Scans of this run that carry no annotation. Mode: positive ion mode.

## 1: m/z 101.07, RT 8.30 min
Vs, 50-100% | 101.0713
S, 15-50% | 101.0349 101.0791 101.1075

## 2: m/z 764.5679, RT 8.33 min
Vs, 50-100% | 764.5590
S, 15-50% | 307.2625 308.2658
M, 4-15% | 128.0173 159.1167 309.2706 587.0349
W, 0-4% | 133.8962

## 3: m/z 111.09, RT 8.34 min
Vs, 50-100% | 111.0918
W, 0-4% | 102.9566

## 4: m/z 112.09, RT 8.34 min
Vs, 50-100% | 112.0872
W, 0-4% | 100.9573 104.9523 106.8511

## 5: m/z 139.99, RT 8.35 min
Vs, 50-100% | 116.9720
S, 15-50% | 122.0713
W, 0-4% | 123.0917 126.9676 139.9875

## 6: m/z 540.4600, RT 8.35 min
Vs, 50-100% | 133.1011 175.1113 193.1220
S, 15-50% | 101.0601 105.0700 113.0599 129.0546 147.1166 151.1117 157.1010 165.1268 211.1325
M, 4-15% | 125.0597 138.0910

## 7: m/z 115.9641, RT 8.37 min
Vs, 50-100% | 116.1069 116.1435
S, 15-50% | 115.9643
M, 4-15% | 116.0704

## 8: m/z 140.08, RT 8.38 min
Vs, 50-100% | 116.9720
S, 15-50% | 140.0815
M, 4-15% | 122.0714
W, 0-4% | 123.0915 126.9678

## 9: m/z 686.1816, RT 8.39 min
Vs, 50-100% | 299.0611 355.0692
S, 15-50% | 223.0629 225.0427 285.0090 359.0277
M, 4-15% | 227.0216 268.9777 281.0509 303.0205 429.0879
W, 0-4% | 373.0802 402.2344 447.3454

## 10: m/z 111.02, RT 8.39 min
Vs, 50-100% | 102.9564

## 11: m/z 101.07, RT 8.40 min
Vs, 50-100% | 101.0713
S, 15-50% | 101.0348 101.1077

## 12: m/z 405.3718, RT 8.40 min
Vs, 50-100% | 405.3728
S, 15-50% | 139.0752 181.1223
M, 4-15% | 111.0806 153.0913 167.1066 195.1377 209.1537 223.1693 251.2019 265.2160 279.2309 293.2475
W, 0-4% | 237.1851

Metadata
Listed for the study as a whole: Homo sapiens, Felis catus
MS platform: qExactive
Sample: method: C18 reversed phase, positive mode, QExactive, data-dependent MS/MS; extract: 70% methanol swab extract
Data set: Fermentation Festival Samples GNPS
